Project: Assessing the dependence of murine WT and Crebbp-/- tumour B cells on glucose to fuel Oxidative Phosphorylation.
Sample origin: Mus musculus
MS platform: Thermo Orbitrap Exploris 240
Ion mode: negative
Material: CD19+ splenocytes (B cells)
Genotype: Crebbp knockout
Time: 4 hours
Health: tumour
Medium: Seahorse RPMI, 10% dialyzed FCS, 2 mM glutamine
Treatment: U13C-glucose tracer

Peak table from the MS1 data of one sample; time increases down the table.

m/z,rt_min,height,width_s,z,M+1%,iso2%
309.032,8.50,1.4e5,8,1,20,-
172.010,8.50,7.0e4,15,-,-,-
554.206,8.50,6.5e4,10,-,-,-
236.004,8.50,4.7e4,11,-,-,-
309.019,8.50,4.7e4,9,-,-,-
154.012,8.52,2.8e5,15,1,11,10
187.988,8.52,1.6e5,14,-,-,-
231.955,8.52,1.5e5,4,-,-,-
186.041,8.52,9.1e4,10,-,-,-
143.976,8.52,8.7e4,6,-,-,-
520.119,8.52,6.6e4,9,-,-,-
324.997,8.52,5.4e4,8,-,-,-
383.973,8.53,1.3e5,12,-,-,-
132.034,8.53,1.3e5,11,-,-,-
467.163,8.53,4.9e4,5,-,-,-
359.060,8.53,4.1e4,15,-,-,-
331.014,8.53,3.8e4,9,-,-,-
172.958,8.55,6.1e5,5,-,-,-
334.126,8.55,4.4e5,8,1,13,-
365.100,8.55,1.6e5,13,1,17,-
194.005,8.55,1.3e5,14,-,-,-
548.166,8.55,5.4e4,9,-,-,-
169.986,8.55,4.6e4,14,-,-,-
165.058,8.56,1.0e5,8,-,-,-
192.911,8.56,9.4e4,6,-,-,-
259.976,8.56,4.2e4,11,-,-,-
272.883,8.58,3.5e5,3,-,-,-
195.906,8.58,3.0e5,4,-,-,-
305.995,8.58,2.2e5,14,-,-,-
173.009,8.58,9.1e4,7,-,-,-
273.883,8.58,7.3e4,8,-,-,-
227.980,8.58,6.4e4,15,-,-,-
180.952,8.58,4.7e4,16,-,-,-
100.986,8.60,1.3e5,47,-,-,-
343.056,8.60,6.4e4,11,-,-,-
170.997,8.61,7.6e5,14,-,-,-
328.058,8.61,8.2e4,24,-,-,-
168.028,8.61,4.8e4,13,-,-,-
172.993,8.61,4.4e4,37,-,-,-
267.049,8.63,6.3e4,7,-,-,-
76.970,8.64,4.2e5,142,-,-,-
352.997,8.64,9.1e4,8,-,-,-
354.994,8.64,5.4e4,7,-,-,-
356.992,8.64,3.8e4,6,-,-,-
208.935,8.66,1.2e5,20,-,-,-
336.898,8.66,9.9e4,25,1,27,-
171.006,8.66,7.3e4,8,-,-,-
181.014,8.66,4.9e4,46,-,-,-
276.932,8.67,1.2e5,25,-,-,-
165.058,8.67,9.2e4,15,-,-,-
104.035,8.67,6.4e4,13,-,-,-
328.925,8.67,5.1e4,25,-,-,-
174.962,8.67,4.2e4,19,-,-,-
272.883,8.69,2.4e5,6,-,-,-
96.977,8.69,1.6e5,36,-,-,-
198.954,8.69,1.1e5,29,-,-,-
234.921,8.69,4.7e4,17,-,-,-
154.062,8.69,4.3e4,18,-,-,-
116.929,8.71,6.8e5,4,-,-,-
122.025,8.71,2.0e5,10,-,-,-
487.100,8.71,1.3e5,8,-,-,-
558.064,8.71,8.4e4,7,-,-,-
122.968,8.71,7.2e4,27,-,-,-
166.015,8.72,6.2e5,8,1,8,-
95.980,8.72,2.4e5,138,-,-,-
343.063,8.72,1.5e5,19,-,-,-
235.954,8.72,1.3e5,24,-,-,-
580.258,8.72,7.4e4,43,-,-,-
563.081,8.72,6.6e4,8,-,-,-
233.924,8.72,6.5e4,20,-,-,-
193.014,8.72,3.8e4,39,-,-,-
154.947,8.74,5.1e5,19,-,-,-
232.925,8.74,4.7e5,18,-,-,-
173.958,8.74,3.1e5,19,-,-,-
206.047,8.74,2.6e5,26,-,-,-
174.955,8.74,2.0e5,19,-,-,-
229.083,8.74,1.2e5,8,-,-,-
134.047,8.74,1.2e5,22,-,-,-
310.902,8.74,9.6e4,19,-,-,-
240.023,8.74,6.1e4,25,-,-,-
155.947,8.74,6.1e4,19,-,-,-
298.914,8.74,5.9e4,25,-,-,-
312.011,8.74,5.9e4,23,-,-,-
355.098,8.74,5.8e4,25,-,-,-
290.029,8.74,5.6e4,24,-,-,-
118.051,8.74,5.2e4,22,-,-,-
228.932,8.74,4.4e4,22,-,-,-
286.912,8.74,4.1e4,19,-,-,-
429.058,8.75,1.8e5,8,-,-,-
377.142,8.75,1.1e5,26,-,-,-
292.891,8.75,7.8e4,18,-,-,-
258.921,8.75,7.3e4,27,-,-,-
350.027,8.75,5.6e4,8,-,-,-
327.042,8.75,3.8e4,9,-,-,-
323.029,8.77,5.3e5,9,1,11,11
328.045,8.77,4.6e5,9,1,11,6
272.883,8.77,4.0e5,5,-,-,-
195.906,8.77,3.4e5,5,-,-,-
192.911,8.77,1.2e5,5,-,-,-
222.915,8.77,7.1e4,25,-,-,-
345.010,8.77,5.5e4,10,-,-,-
434.075,8.77,4.5e4,7,-,-,-
366.035,8.77,4.1e4,24,-,-,-
253.050,8.79,1.7e5,8,-,-,-
272.019,8.79,7.4e4,23,-,-,-
210.932,8.79,5.0e4,22,-,-,-
266.038,8.79,4.8e4,25,-,-,-
203.067,8.80,8.4e4,14,-,-,-
313.931,8.80,8.3e4,21,-,-,-
258.038,8.80,7.6e4,7,-,-,-
299.066,8.80,6.7e4,9,-,-,-
188.939,8.80,3.8e4,25,-,-,-
156.943,8.82,9.0e4,27,-,-,-
406.902,8.82,8.7e4,22,1,30,-
74.994,8.82,7.5e4,37,-,-,-
268.071,8.82,6.1e4,24,-,-,-
239.017,8.83,1.6e5,10,-,-,-
318.061,8.83,1.2e5,8,1,29,-
411.089,8.83,9.0e4,23,-,-,-
633.073,8.83,6.1e4,8,-,-,-
180.958,8.83,4.0e4,23,-,-,-
302.534,8.83,4.0e4,8,-,-,-
171.041,8.83,3.7e4,9,-,-,-
617.111,8.85,7.1e5,8,1,14,16
606.074,8.85,5.5e5,9,1,20,15
611.091,8.85,3.9e5,9,-,-,-
634.077,8.85,1.4e5,8,1,24,-
616.108,8.85,1.2e5,9,-,-,-
628.057,8.85,9.9e4,8,-,-,-
305.544,8.85,7.9e4,8,-,-,-
210.029,8.85,6.4e4,7,-,-,-
162.960,8.85,5.8e4,23,-,-,-
312.972,8.85,5.1e4,24,-,-,-
636.083,8.85,4.2e4,8,-,-,-
320.995,8.85,3.7e4,7,-,-,-
609.085,8.86,1.3e5,9,1,56,-
251.004,8.86,1.2e5,7,-,-,-
639.094,8.86,1.1e5,9,-,-,-
308.052,8.86,5.2e4,8,-,-,-
170.997,8.88,8.1e5,7,1,8,-
250.037,8.88,8.9e4,25,-,-,-
328.981,8.88,5.7e4,9,-,-,-
249.978,8.88,5.0e4,7,-,-,-
364.985,8.88,4.3e4,25,-,-,-
327.955,8.88,4.1e4,7,-,-,-
117.929,8.90,2.0e5,4,-,-,-
123.946,8.90,8.9e4,6,-,-,-
272.883,8.91,4.3e5,7,-,-,-
195.906,8.91,3.4e5,8,-,-,-
192.911,8.91,1.1e5,9,-,-,-
273.883,8.91,1.0e5,8,-,-,-
350.860,8.91,7.9e4,10,-,-,-
243.028,8.91,6.3e4,7,-,-,-
249.048,8.91,5.6e4,7,-,-,-
239.034,8.93,4.8e5,7,1,7,7
90.971,8.93,2.9e5,39,-,-,-
139.007,8.93,2.4e5,37,-,-,-
637.110,8.93,1.3e5,8,1,17,-
196.903,8.93,5.4e4,7,-,-,-
664.110,8.93,4.3e4,7,-,-,-
448.004,8.94,4.5e5,7,1,14,11
453.021,8.94,2.4e5,7,1,26,13
503.999,8.94,1.7e5,9,-,-,-
466.002,8.94,1.1e5,12,-,-,-
659.093,8.94,9.8e4,7,-,-,-
469.986,8.94,8.7e4,8,-,-,-
509.016,8.94,8.5e4,7,1,30,-
642.127,8.94,6.5e4,7,1,38,-
463.969,8.94,5.4e4,8,-,-,-
430.036,8.96,1.8e5,15,-,-,-
471.019,8.96,5.4e4,7,-,-,-
475.003,8.96,4.7e4,7,-,-,-
396.956,8.97,5.5e4,6,-,-,-
200.033,8.97,4.2e4,7,-,-,-
160.025,8.99,1.0e5,9,-,-,-
103.004,8.99,7.6e4,12,-,-,-
148.024,8.99,7.6e4,8,-,-,-
611.006,8.99,5.1e4,6,-,-,-
267.958,8.99,3.9e4,6,-,-,-
179.056,9.00,2.4e5,8,-,-,-
589.023,9.00,1.5e5,6,-,-,-
201.986,9.00,1.3e5,6,-,-,-
329.055,9.00,1.1e5,6,-,-,-
235.962,9.00,6.7e4,7,-,-,-
594.040,9.00,6.6e4,6,-,-,-
361.007,9.00,5.1e4,7,-,-,-
321.963,9.00,5.0e4,6,-,-,-
373.082,9.00,4.9e4,7,-,-,-
399.940,9.00,4.2e4,6,-,-,-
161.994,9.02,1.9e5,7,-,-,-
391.954,9.02,9.9e4,6,-,-,-
373.944,9.02,7.7e4,6,-,-,-
730.044,9.02,7.0e4,5,-,-,-
380.990,9.02,5.3e4,6,-,-,-
180.004,9.02,4.9e4,7,-,-,-
185.076,9.02,4.6e4,7,-,-,-
572.058,9.02,4.3e4,6,-,-,-
223.994,9.02,4.2e4,6,-,-,-
194.997,9.03,2.3e5,232,-,-,-
318.978,9.03,1.4e5,6,-,-,-
